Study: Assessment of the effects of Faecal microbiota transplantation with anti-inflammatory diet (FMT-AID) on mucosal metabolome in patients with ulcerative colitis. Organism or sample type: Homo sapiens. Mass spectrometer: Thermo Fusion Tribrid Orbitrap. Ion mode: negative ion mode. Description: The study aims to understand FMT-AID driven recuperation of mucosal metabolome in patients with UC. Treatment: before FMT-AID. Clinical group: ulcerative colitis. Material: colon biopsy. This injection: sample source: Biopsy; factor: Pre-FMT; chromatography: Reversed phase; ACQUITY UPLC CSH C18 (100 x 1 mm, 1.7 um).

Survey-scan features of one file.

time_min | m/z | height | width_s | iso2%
11.69 | 538.3523 | 2.1e4 | 7 | -
11.69 | 447.1348 | 2.0e4 | 56 | -
11.71 | 815.5546 | 4.5e4 | 31 | -
11.71 | 383.1757 | 4.4e4 | 10 | -
11.71 | 353.3064 | 4.0e4 | 14 | -
11.71 | 451.1633 | 2.2e4 | 7 | -
11.71 | 744.4243 | 1.9e4 | 7 | -
11.71 | 429.1955 | 1.8e4 | 7 | -
11.74 | 393.1723 | 7.4e4 | 45 | -
11.74 | 530.2713 | 5.8e4 | 14 | -
11.74 | 486.2817 | 3.4e4 | 17 | -
11.74 | 620.3550 | 2.6e4 | 9 | -
11.74 | 255.1247 | 2.2e4 | 130 | -
11.74 | 542.3388 | 2.2e4 | 10 | -
11.74 | 620.2931 | 2.1e4 | 28 | -
11.74 | 574.4232 | 1.7e4 | 7 | -
11.77 | 365.1408 | 1.8e5 | 45 | -
11.77 | 401.2912 | 1.6e5 | 10 | -
11.77 | 518.2870 | 1.5e5 | 12 | -
11.77 | 391.2625 | 8.6e4 | 12 | -
11.77 | 226.9659 | 6.9e4 | 79 | -
11.77 | 550.2248 | 4.0e4 | 12 | -
11.77 | 660.3693 | 3.9e4 | 12 | -
11.77 | 327.1640 | 3.6e4 | 82 | -
11.77 | 311.1603 | 3.3e4 | 17 | -
11.77 | 800.5464 | 3.0e4 | 40 | -
11.77 | 393.2595 | 2.7e4 | 9 | -
11.77 | 586.2746 | 2.4e4 | 10 | -
11.80 | 471.2427 | 8.6e4 | 57 | -
11.80 | 194.9241 | 6.9e4 | 57 | -
11.80 | 328.9038 | 6.0e4 | 55 | -
11.80 | 311.1595 | 3.5e4 | 45 | -
11.80 | 155.0016 | 2.5e4 | 63 | -
11.80 | 441.1271 | 2.4e4 | 22 | -
11.80 | 597.3054 | 2.3e4 | 28 | -
11.80 | 330.8993 | 2.2e4 | 48 | -
11.80 | 508.2584 | 2.1e4 | 10 | -
11.80 | 580.2573 | 1.9e4 | 7 | -
11.80 | 104.9288 | 1.6e4 | 27 | -
11.83 | 319.2280 | 2.6e5 | 7 | -
11.83 | 192.9287 | 1.9e5 | 53 | -
11.83 | 295.2280 | 8.2e4 | 7 | -
11.83 | 435.2509 | 6.1e4 | 22 | -
11.83 | 148.9186 | 3.8e4 | 55 | -
11.83 | 618.3786 | 2.2e4 | 12 | -
11.83 | 312.9731 | 1.6e4 | 22 | -
11.86 | 146.9232 | 9.5e4 | 26 | -
11.86 | 198.9314 | 4.8e4 | 59 | -
11.86 | 512.2695 | 4.4e4 | 45 | -
11.86 | 532.3027 | 4.1e4 | 10 | -
11.86 | 148.9388 | 3.5e4 | 52 | -
11.86 | 433.1284 | 2.7e4 | 47 | -
11.86 | 427.1113 | 2.5e4 | 22 | -
11.86 | 447.1442 | 2.5e4 | 45 | -
11.86 | 311.1795 | 2.5e4 | 10 | -
11.86 | 297.1631 | 2.4e4 | 10 | -
11.86 | 328.8898 | 2.1e4 | 35 | -
11.86 | 391.2260 | 2.0e4 | 33 | -
11.86 | 409.2362 | 2.0e4 | 26 | -
11.86 | 433.2363 | 1.9e4 | 34 | -
11.86 | 130.9465 | 1.8e4 | 15 | -
11.86 | 209.9188 | 1.8e4 | 46 | -
11.88 | 522.2842 | 2.3e5 | 28 | -
11.88 | 310.9312 | 1.5e5 | 50 | -
11.88 | 510.2536 | 1.1e5 | 36 | -
11.88 | 146.9611 | 9.7e4 | 52 | -
11.88 | 304.9141 | 7.6e4 | 36 | -
11.88 | 254.6230 | 6.9e4 | 44 | -
11.88 | 322.8869 | 4.7e4 | 26 | -
11.88 | 528.2641 | 4.2e4 | 31 | -
11.88 | 396.8913 | 3.5e4 | 38 | -
11.88 | 737.5382 | 3.2e4 | 35 | -
11.88 | 355.1118 | 3.1e4 | 22 | -
11.88 | 599.3212 | 2.7e4 | 45 | -
11.88 | 571.2892 | 2.4e4 | 26 | -
11.88 | 595.2897 | 2.2e4 | 31 | -
11.88 | 733.5511 | 2.1e4 | 24 | -
11.88 | 440.8894 | 2.1e4 | 33 | -
11.88 | 369.1275 | 2.0e4 | 29 | -
11.88 | 397.0787 | 2.0e4 | 44 | -
11.88 | 544.2671 | 2.0e4 | 33 | -
11.88 | 344.1572 | 1.9e4 | 19 | -
11.88 | 411.0943 | 1.7e4 | 33 | -
11.91 | 160.9764 | 8.6e4 | 52 | -
11.91 | 378.9187 | 6.5e4 | 50 | -
11.91 | 260.9022 | 4.9e4 | 29 | -
11.91 | 496.2685 | 4.7e4 | 28 | -
11.91 | 102.9333 | 4.0e4 | 53 | -
11.91 | 246.8864 | 3.9e4 | 52 | -
11.91 | 178.9487 | 3.9e4 | 66 | -
11.91 | 262.9118 | 3.1e4 | 53 | -
11.91 | 372.9018 | 3.0e4 | 40 | -
11.91 | 288.9366 | 2.9e4 | 45 | -
11.91 | 510.2833 | 2.4e4 | 29 | -
11.91 | 136.8942 | 2.3e4 | 69 | -
11.91 | 182.8997 | 2.3e4 | 69 | -
11.91 | 390.8745 | 2.2e4 | 35 | -
11.94 | 196.0106 | 1.2e5 | 64 | -
11.94 | 212.0022 | 3.3e4 | 31 | -
11.94 | 243.0332 | 3.3e4 | 31 | -
11.94 | 124.8943 | 3.2e4 | 73 | -
11.94 | 197.0090 | 2.0e4 | 35 | -
11.94 | 318.8752 | 1.7e4 | 40 | -
11.97 | 170.8330 | 1.7e5 | 14 | -
11.97 | 215.9216 | 1.4e5 | 29 | -
11.97 | 191.9460 | 1.3e5 | 46 | -
11.97 | 168.8360 | 9.7e4 | 14 | -
11.97 | 172.8300 | 7.2e4 | 14 | -
11.97 | 506.1967 | 5.3e4 | 24 | -
11.97 | 540.3311 | 4.9e4 | 35 | -
11.97 | 185.9110 | 4.2e4 | 34 | -
11.97 | 207.0121 | 3.6e4 | 57 | -
11.97 | 174.8289 | 2.9e4 | 9 | -
11.97 | 136.8628 | 2.7e4 | 10 | -
11.97 | 257.0490 | 2.4e4 | 33 | -
11.97 | 136.8719 | 2.3e4 | 10 | -
11.97 | 134.8749 | 2.2e4 | 10 | -
11.97 | 172.8318 | 2.2e4 | 10 | -
11.97 | 284.8778 | 2.2e4 | 19 | -
11.97 | 132.0486 | 2.0e4 | 59 | -
11.97 | 100.9353 | 1.9e4 | 23 | -
12.00 | 260.9163 | 6.9e4 | 52 | -
12.00 | 188.9026 | 2.3e4 | 53 | -
12.00 | 175.9684 | 1.9e4 | 41 | -
12.00 | 159.9467 | 1.9e4 | 35 | -
12.00 | 273.0804 | 1.7e4 | 41 | -
12.00 | 230.8694 | 1.7e4 | 23 | -
12.03 | 229.9158 | 2.8e4 | 50 | -
12.03 | 243.0622 | 2.3e4 | 28 | -
12.03 | 130.9365 | 1.9e4 | 31 | -
12.03 | 214.0485 | 1.8e4 | 12 | -
12.06 | 173.9260 | 2.1e5 | 31 | -
12.06 | 191.9186 | 6.6e4 | 23 | -
12.06 | 130.9833 | 3.8e4 | 71 | -
12.06 | 153.0191 | 2.7e4 | 59 | -
12.06 | 154.8684 | 2.3e4 | 29 | -
12.06 | 364.1252 | 2.1e4 | 83 | -
12.06 | 171.9467 | 2.0e4 | 36 | -
12.06 | 291.7857 | 1.9e4 | 9 | -
12.06 | 83.9306 | 1.9e4 | 33 | -
12.06 | 138.8897 | 1.7e4 | 34 | -
12.06 | 293.7829 | 1.7e4 | 9 | -
12.06 | 85.9463 | 1.6e4 | 26 | -
12.09 | 135.8945 | 7.9e4 | 38 | -
12.09 | 208.9213 | 5.0e4 | 33 | -
12.09 | 200.8586 | 4.4e4 | 24 | -
12.09 | 199.8509 | 2.9e4 | 23 | -
12.09 | 98.9489 | 2.2e4 | 28 | -
12.09 | 164.0714 | 1.7e4 | 67 | -
12.09 | 249.8433 | 1.7e4 | 12 | -
12.12 | 136.8914 | 2.2e5 | 46 | -
12.12 | 101.9412 | 7.7e4 | 36 | -
12.12 | 100.9260 | 3.4e4 | 52 | -
12.12 | 216.8536 | 3.3e4 | 67 | -
12.12 | 161.9133 | 2.5e4 | 38 | -
12.12 | 242.9757 | 2.2e4 | 26 | -
12.12 | 234.9116 | 1.9e4 | 73 | -
12.12 | 120.9074 | 1.9e4 | 59 | -
12.14 | 129.9756 | 2.4e5 | 62 | -
12.14 | 163.8971 | 2.1e5 | 71 | -
12.14 | 129.9361 | 1.9e5 | 31 | -
12.14 | 145.9233 | 6.6e4 | 52 | -
12.14 | 259.9337 | 3.1e4 | 43 | -
12.14 | 132.8999 | 3.0e4 | 43 | -
12.14 | 384.9355 | 2.7e4 | 62 | -
12.14 | 137.8916 | 2.2e4 | 45 | -
12.14 | 270.9708 | 2.0e4 | 24 | -
12.17 | 140.9858 | 1.2e5 | 62 | -
12.17 | 115.9230 | 3.8e4 | 26 | -
12.17 | 177.9028 | 3.3e4 | 29 | -
12.17 | 437.2408 | 2.7e4 | 24 | -
12.17 | 197.9630 | 2.7e4 | 34 | -
12.17 | 446.9062 | 2.5e4 | 50 | -
12.17 | 174.9261 | 2.0e4 | 31 | -
12.17 | 174.9597 | 1.9e4 | 31 | -
12.17 | 169.0140 | 1.8e4 | 52 | -
12.20 | 470.0448 | 9.2e4 | 41 | -
12.20 | 166.9240 | 9.1e4 | 83 | -
12.20 | 420.2507 | 7.9e4 | 43 | -
12.20 | 121.9043 | 5.7e4 | 62 | -
12.20 | 426.0550 | 4.2e4 | 43 | -
12.20 | 189.9313 | 3.8e4 | 73 | -
12.20 | 192.9932 | 3.3e4 | 31 | -
12.20 | 362.9410 | 1.8e4 | 48 | -
12.23 | 158.9783 | 2.7e5 | 92 | -
12.23 | 119.9073 | 1.8e5 | 67 | -
12.23 | 116.9225 | 4.1e4 | 7 | -
12.23 | 118.9323 | 3.6e4 | 7 | -
12.23 | 241.0118 | 3.2e4 | 73 | -
12.23 | 213.8796 | 2.7e4 | 35 | -
12.23 | 142.9287 | 2.7e4 | 48 | -
12.23 | 181.9172 | 2.6e4 | 69 | -
12.23 | 368.8898 | 2.4e4 | 66 | -
12.23 | 194.0456 | 1.8e4 | 50 | -
12.23 | 268.8684 | 1.7e4 | 52 | -
12.26 | 248.9605 | 1.7e5 | 83 | -
12.26 | 180.9728 | 1.3e5 | 78 | -
12.26 | 316.9480 | 8.3e4 | 81 | -
12.26 | 165.8941 | 7.0e4 | 71 | -
12.26 | 194.9056 | 4.8e4 | 29 | -
